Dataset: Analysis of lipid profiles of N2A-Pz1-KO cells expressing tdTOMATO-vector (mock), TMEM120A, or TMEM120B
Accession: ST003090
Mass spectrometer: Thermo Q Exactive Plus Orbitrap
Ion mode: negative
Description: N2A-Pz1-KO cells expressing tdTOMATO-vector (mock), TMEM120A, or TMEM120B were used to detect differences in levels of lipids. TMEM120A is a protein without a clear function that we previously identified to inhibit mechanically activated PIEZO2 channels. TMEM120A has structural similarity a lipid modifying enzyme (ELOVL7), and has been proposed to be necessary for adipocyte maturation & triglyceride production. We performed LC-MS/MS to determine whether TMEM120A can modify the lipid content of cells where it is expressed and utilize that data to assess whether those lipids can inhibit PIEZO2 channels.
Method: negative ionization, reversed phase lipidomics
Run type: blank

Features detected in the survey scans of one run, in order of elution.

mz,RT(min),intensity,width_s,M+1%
385.0069,10.35,1.9e4,42,-
201.0256,10.40,8.5e4,4,-
387.0043,10.40,3.0e4,36,-
389.0011,10.42,2.4e4,31,-
287.2229,10.44,2.5e4,9,-
203.0347,10.45,2.2e4,4,-
233.0453,10.45,2.0e4,9,-
310.2082,10.46,2.7e4,11,-
473.2111,10.47,4.9e4,10,23
391.2079,10.48,6.6e4,10,-
323.1897,10.48,2.7e4,9,-
555.2144,10.49,4.0e4,10,21
332.2299,10.50,3.0e4,9,-
333.2263,10.51,5.9e4,11,24
289.2194,10.51,5.0e4,11,-
392.2113,10.53,2.0e4,10,-
679.3189,10.53,2.0e4,8,-
201.0256,10.54,8.7e4,6,-
216.0385,10.54,6.0e4,62,-
440.9981,10.54,3.2e4,19,-
361.2576,10.54,2.7e4,9,-
637.2175,10.54,2.0e4,8,-
239.0598,10.54,5.2e4,3,-
403.2642,10.56,2.0e4,11,-
420.9650,10.57,2.5e4,24,-
260.0455,10.58,8.5e4,98,-
302.2208,10.58,2.7e4,21,-
202.0385,10.58,2.2e4,17,-
278.0332,10.59,3.3e4,51,-
422.9621,10.60,2.0e4,30,-
265.0302,10.60,5.2e4,81,-
314.0782,10.60,5.0e4,12,-
233.0449,10.60,2.0e4,6,-
418.9675,10.63,3.2e4,46,-
233.0298,10.65,5.2e4,5,-
483.7642,10.65,2.3e4,4,-
239.0599,10.66,4.5e4,8,-
277.2174,10.66,2.0e4,13,-
226.0578,10.66,8.6e4,3,-
461.1162,10.66,5.1e4,12,-
521.1373,10.67,7.3e4,11,-
209.0045,10.70,4.8e4,136,-
522.1373,10.70,2.2e4,11,-
347.0113,10.71,2.3e4,11,-
305.0488,10.72,8.6e4,108,-
201.0257,10.73,7.7e4,8,-
204.0360,10.76,6.4e4,285,-
264.0338,10.76,6.2e4,48,-
238.0376,10.76,6.2e4,119,-
335.2205,10.79,2.7e4,13,-
277.0368,10.79,2.2e4,59,-
473.2828,10.80,2.6e4,10,-
235.0235,10.83,5.6e4,3,-
224.0235,10.84,4.0e4,38,-
364.9789,10.85,2.2e4,63,-
205.0869,10.88,2.6e4,73,-
307.0414,10.89,6.3e4,95,-
235.0236,10.89,5.6e4,4,-
492.9964,10.90,1.9e4,47,-
233.0298,10.92,4.2e4,8,-
339.2330,10.92,3.9e4,9,-
405.2235,10.96,3.7e4,11,-
347.2418,10.96,3.0e4,10,-
220.9908,10.97,6.7e4,122,-
323.2205,10.97,6.6e4,10,18
304.0525,10.98,3.7e4,62,-
299.2593,10.98,4.5e4,29,-
347.0514,10.99,2.5e4,44,-
487.2267,10.99,2.0e4,16,-
430.9693,10.99,1.9e4,43,-
306.1348,11.02,2.6e4,11,-
327.2542,11.05,2.5e4,13,-
368.0422,11.06,2.9e4,63,-
280.2364,11.07,4.2e4,12,-
635.2912,11.07,2.9e4,9,-
348.9661,11.08,2.1e4,48,-
403.2644,11.10,2.7e4,11,-
201.0257,11.11,8.5e4,14,-
353.0232,11.11,4.6e4,118,-
270.2521,11.12,4.9e4,21,-
531.0449,11.13,7.7e4,145,-
239.0598,11.15,5.4e4,3,-
331.2662,11.15,1.9e4,11,-
362.9818,11.17,7.1e4,109,-
314.0781,11.17,3.5e4,12,-
239.0598,11.17,7.5e4,2,-
517.0293,11.17,2.9e4,48,-
268.2364,11.17,2.5e4,19,-
220.9908,11.18,7.5e4,16,-
450.0453,11.18,3.3e4,18,-
435.0264,11.23,4.1e4,116,-
271.0200,11.24,2.7e4,47,-
315.0754,11.24,2.2e4,9,-
286.0392,11.26,2.6e4,43,-
355.3218,11.26,2.1e4,4,-
613.0487,11.27,3.7e4,86,-
280.9788,11.30,5.6e4,72,-
257.2398,11.30,2.5e4,7,-
223.0284,11.30,2.5e4,11,-
296.0084,11.32,3.4e4,5,-
204.0540,11.32,2.5e4,2,-
569.2296,11.33,4.6e4,3,-
307.9977,11.33,4.5e4,13,-
407.1874,11.33,2.9e4,11,-
295.0121,11.33,2.4e4,4,-
208.9910,11.34,6.8e4,8,-
233.0298,11.34,5.4e4,14,-
390.0007,11.34,4.1e4,54,-
431.0478,11.35,6.7e4,6,-
363.2629,11.48,8.5e4,4,-
409.2433,11.49,7.7e4,4,-
267.2331,11.49,5.9e4,5,-
389.2891,11.50,8.5e4,4,-
490.8916,11.50,7.9e4,5,-
219.0303,11.50,7.8e4,44,-
433.0451,11.51,6.3e4,30,-
498.9695,11.52,7.9e4,7,-
389.2695,11.52,7.4e4,4,-
347.1508,11.52,6.5e4,7,-
397.2444,11.53,7.2e4,4,-
211.0977,11.53,6.6e4,4,-
417.2100,11.53,6.3e4,3,-
279.2329,11.54,7.6e4,6,-
216.0384,11.54,7.4e4,4,-
366.2389,11.55,6.0e4,3,-
265.0301,11.55,5.1e4,5,-
232.0851,11.56,5.2e4,3,-
341.2696,11.56,4.1e4,4,-
213.1497,11.56,4.1e4,15,-
205.0868,11.56,5.7e4,3,-
503.2472,11.56,2.8e4,5,-
645.2608,11.57,7.5e4,6,29
224.0234,11.57,6.8e4,10,-
252.0017,11.57,5.6e4,16,-
283.2556,11.57,4.4e4,13,-
666.2516,11.57,3.8e4,4,-
219.9943,11.57,2.9e4,6,-
255.2790,11.58,4.0e4,3,-
428.0573,11.58,3.1e4,30,-
246.1009,11.58,3.0e4,4,-
352.2194,11.58,2.9e4,6,-
651.2327,11.58,2.8e4,8,-
239.0947,11.58,2.5e4,6,-
209.9902,11.58,2.4e4,4,-
260.0453,11.59,7.3e4,22,-
364.2549,11.59,6.2e4,4,-
339.2426,11.59,5.2e4,6,-
379.2829,11.59,4.3e4,9,-
727.2649,11.59,3.5e4,6,-
233.1182,11.59,2.7e4,4,-
234.0260,11.60,7.7e4,10,-
233.0296,11.60,4.0e4,8,-
212.0204,11.60,2.8e4,3,-
370.0130,11.60,2.5e4,3,-
200.9609,11.60,2.4e4,22,-
235.0225,11.61,6.3e4,32,-
495.2251,11.61,3.2e4,3,-
236.0416,11.61,2.9e4,8,-
233.1032,11.61,2.5e4,15,-
267.0518,11.61,2.4e4,3,-
233.0445,11.61,2.4e4,5,-
343.2661,11.62,7.1e4,10,-
386.2766,11.62,6.1e4,5,-
307.0413,11.62,4.8e4,11,-
492.8889,11.62,2.7e4,11,-
222.9865,11.62,2.3e4,24,-
364.9787,11.62,3.1e4,12,-
255.3635,11.63,4.0e4,9,-
462.0183,11.63,3.7e4,22,-
342.9942,11.63,3.2e4,37,-
609.2612,11.63,2.4e4,5,-
488.2296,11.63,2.0e4,6,-
345.2817,11.64,6.5e4,10,-
470.0327,11.64,4.5e4,36,-
218.0338,11.64,2.9e4,12,-
234.9759,11.64,2.7e4,10,-
446.2584,11.64,2.1e4,4,-
282.9756,11.65,3.3e4,5,-
383.0127,11.65,2.1e4,4,-
204.9423,11.65,2.1e4,5,-
271.2280,11.66,2.9e4,34,-
527.2577,11.67,2.8e4,10,-
405.0072,11.67,2.3e4,15,-
445.2549,11.68,6.4e4,13,-
278.0331,11.68,2.7e4,22,-
261.0027,11.68,2.6e4,24,-
266.9630,11.68,2.0e4,11,-
471.7640,11.69,2.3e4,8,-
233.0451,11.69,2.2e4,6,-
251.0381,11.70,2.2e4,8,-
223.0284,11.71,8.7e4,11,-
485.0032,11.71,2.9e4,33,-
306.0451,11.72,6.7e4,39,-
821.1894,11.72,2.5e4,10,51
444.9727,11.72,2.3e4,20,-
317.2252,11.72,2.3e4,9,-
448.9963,11.72,2.0e4,11,-
289.0341,11.72,2.0e4,22,-
440.9979,11.72,1.9e4,10,-
240.0594,11.73,6.3e4,10,-
820.1889,11.73,2.6e4,13,-
537.0165,11.74,4.9e4,31,-
403.2643,11.75,8.3e4,11,-
348.9661,11.75,2.4e4,33,-
793.1703,11.75,2.2e4,8,-
358.9948,11.75,2.8e4,18,-
374.0139,11.76,2.4e4,10,-
314.0781,11.76,2.1e4,8,-
225.0246,11.76,2.0e4,15,-
416.0221,11.77,2.9e4,34,-
315.0754,11.77,2.1e4,10,-
271.0199,11.78,3.5e4,32,-
263.0374,11.78,2.8e4,28,-
389.0306,11.79,2.1e4,12,-
469.0031,11.80,2.7e4,4,-
608.3931,11.80,2.0e4,8,-
433.2550,11.81,5.2e4,11,27
355.2854,11.81,4.8e4,10,-
515.2579,11.81,2.7e4,15,-
320.9970,11.82,6.1e4,39,-
438.9488,11.82,2.2e4,8,-
331.2663,11.83,6.8e4,11,-
352.2550,11.83,2.9e4,11,-
404.2676,11.83,2.3e4,5,-
211.1341,11.84,3.2e4,37,-
430.9692,11.84,2.2e4,15,-
552.0352,11.84,2.1e4,8,-
615.4583,11.86,2.1e4,5,-
330.2699,11.87,2.0e4,9,-
440.9980,11.88,1.9e4,20,-
425.0089,11.88,1.9e4,24,-
619.0204,11.90,2.1e4,18,-
450.0453,11.92,3.3e4,27,-
472.0039,11.94,3.0e4,22,-
511.0575,11.94,2.5e4,18,-
517.0292,11.94,2.7e4,19,-
594.9635,11.94,1.9e4,7,-
307.2644,11.96,3.2e4,12,-
458.9794,11.99,2.1e4,6,-
633.0358,12.00,3.7e4,22,-
388.0296,12.00,7.0e4,37,-
295.2643,12.00,4.4e4,11,23
444.9849,12.00,3.7e4,32,-
376.9762,12.00,2.1e4,26,-
353.0231,12.01,5.2e4,33,-
403.0003,12.01,4.9e4,18,-
224.0235,12.02,7.1e4,29,-
470.2546,12.02,6.3e4,23,-
305.0487,12.04,4.4e4,38,-
613.0485,12.06,3.9e4,30,-
593.0206,12.06,2.4e4,22,-
260.9912,12.06,2.3e4,29,-
446.0670,12.07,2.2e4,16,-
362.9817,12.08,7.6e4,40,-
421.2032,12.08,2.8e4,34,-
379.1562,12.08,2.1e4,10,-
304.0524,12.08,2.1e4,7,-
347.0513,12.09,4.1e4,26,-
526.9878,12.09,2.2e4,5,-
347.0113,12.09,2.1e4,32,-
487.3019,12.09,2.1e4,9,-
511.0174,12.10,3.3e4,33,-
383.0128,12.10,2.1e4,26,-
593.1224,12.11,4.7e4,7,-
221.0466,12.11,2.4e4,32,-
307.0274,12.11,2.3e4,19,-
390.0007,12.12,5.8e4,37,-
286.0391,12.12,5.5e4,30,-
435.0263,12.12,4.6e4,33,-
599.0323,12.13,2.4e4,11,-
601.4321,12.13,2.3e4,3,-
702.4192,12.13,2.2e4,3,-
209.0045,12.13,6.1e4,35,-
941.5210,12.13,1.9e4,5,-
400.9937,12.14,2.7e4,33,-
234.0262,12.15,7.2e4,32,-
393.2987,12.15,3.3e4,11,-
478.3183,12.16,5.3e4,4,-
225.9947,12.16,3.4e4,34,-
508.9913,12.16,3.1e4,7,-
233.1181,12.16,2.4e4,2,-
673.2937,12.17,5.8e4,2,-
447.0605,12.17,4.2e4,4,-
497.1673,12.17,3.9e4,38,-
515.2576,12.18,7.0e4,3,-
223.0065,12.18,4.5e4,2,-
415.2851,12.19,8.4e4,4,-
540.5076,12.20,8.6e4,4,-
429.3010,12.21,7.8e4,4,-
429.3949,12.21,7.7e4,3,-
426.8766,12.21,6.5e4,6,-
385.3129,12.24,8.2e4,5,-
628.9085,12.25,6.3e4,5,-
211.0976,12.27,6.8e4,9,-
460.3298,12.29,8.7e4,5,-
459.2918,12.30,7.9e4,8,-
383.3165,12.30,7.6e4,6,-
342.2262,12.30,6.7e4,7,-
429.3008,12.30,6.6e4,6,-
475.0304,12.32,8.5e4,16,-
417.2808,12.32,8.0e4,6,-
216.0384,12.32,5.8e4,19,-
424.2291,12.32,5.1e4,5,-
239.1289,12.32,7.8e4,9,-
270.2521,12.32,6.8e4,5,-
320.2442,12.32,6.1e4,6,-
327.3178,12.33,6.1e4,4,-
360.2608,12.34,8.5e4,4,-
283.3184,12.34,5.5e4,6,-
293.1770,12.34,5.4e4,5,-
467.0059,12.35,8.2e4,4,-
545.2469,12.35,7.4e4,5,-
447.0605,12.35,6.9e4,4,-
211.1340,12.35,6.2e4,4,-
561.4864,12.36,5.4e4,5,-
279.2332,12.36,4.8e4,7,-
208.9910,12.36,3.8e4,21,-
234.9759,12.36,3.3e4,10,-
500.9672,12.37,3.3e4,7,-
597.2607,12.38,6.5e4,6,-
401.1300,12.38,3.8e4,10,-
416.0220,12.38,3.6e4,9,-
261.0244,12.39,5.8e4,97,-
202.0264,12.39,2.7e4,25,-
316.2540,12.39,3.7e4,20,-
228.0575,12.39,3.4e4,14,-
289.0336,12.39,2.5e4,12,-
466.0122,12.39,2.4e4,17,-
257.2400,12.40,6.5e4,14,-
482.7562,12.40,5.2e4,21,-
232.0854,12.40,3.9e4,58,-
201.0769,12.40,3.7e4,6,-
207.0309,12.40,3.2e4,7,-
222.0103,12.40,2.6e4,24,-
669.2353,12.40,2.5e4,4,-
391.2839,12.40,2.4e4,3,-
457.2465,12.40,2.3e4,12,-
215.1288,12.40,2.1e4,7,-
381.2572,12.40,2.0e4,3,-
209.9903,12.40,1.9e4,35,-
461.2874,12.41,2.8e4,6,-
265.0082,12.41,2.7e4,70,-
544.9660,12.41,2.0e4,21,-
461.3335,12.42,4.9e4,11,-
775.2852,12.42,3.7e4,6,-
403.2642,12.42,3.4e4,12,-
494.9763,12.42,3.0e4,12,-
478.0309,12.42,2.8e4,4,-
434.2584,12.42,2.7e4,6,-
362.2606,12.42,2.6e4,5,-
254.9611,12.42,2.4e4,17,-
204.0540,12.42,2.0e4,11,-
299.2228,12.42,2.0e4,33,-
491.0430,12.43,3.3e4,9,-
344.9790,12.43,2.3e4,21,-
679.2657,12.44,3.2e4,7,-
512.9854,12.44,3.2e4,10,-
336.9642,12.44,2.3e4,7,-
593.1766,12.44,2.2e4,2,-
302.9937,12.45,5.1e4,43,-
420.2425,12.45,4.7e4,6,-
483.7642,12.45,3.4e4,5,-
225.0244,12.45,2.3e4,9,-
264.0339,12.45,3.9e4,23,-
279.1637,12.45,2.9e4,6,-
291.9889,12.45,2.4e4,15,-
614.2514,12.45,2.2e4,6,-
420.2945,12.46,3.0e4,7,-
372.3168,12.46,3.0e4,9,-
401.3445,12.46,2.7e4,8,-
241.1447,12.46,2.5e4,13,-
480.0279,12.46,2.0e4,13,-
263.0375,12.47,3.3e4,4,-
286.2741,12.47,2.3e4,3,-
215.1653,12.47,2.0e4,6,-
373.3131,12.48,8.3e4,9,-
495.3035,12.48,5.9e4,13,43
421.3300,12.48,3.9e4,10,-
280.9576,12.48,3.4e4,12,-
619.4346,12.48,2.9e4,6,-
404.9879,12.48,2.8e4,15,-
245.9908,12.48,2.2e4,10,-
523.3257,12.49,3.2e4,10,-
236.0417,12.49,2.1e4,16,-
563.2581,12.50,2.3e4,19,-
521.3542,12.50,2.2e4,6,-
299.2590,12.50,2.1e4,9,-
429.1542,12.50,1.9e4,9,-
283.0288,12.51,3.8e4,32,-
581.3638,12.51,2.8e4,9,-
239.0953,12.51,2.1e4,16,-
418.9673,12.51,2.1e4,5,-
224.0234,12.51,8.5e4,16,-
238.0375,12.51,5.1e4,22,-
883.5375,12.51,2.1e4,5,-
430.0546,12.51,1.9e4,8,-
511.0171,12.52,2.6e4,5,-
304.0524,12.52,2.0e4,38,-
381.0093,12.53,2.7e4,33,-
203.0233,12.54,3.0e4,15,-
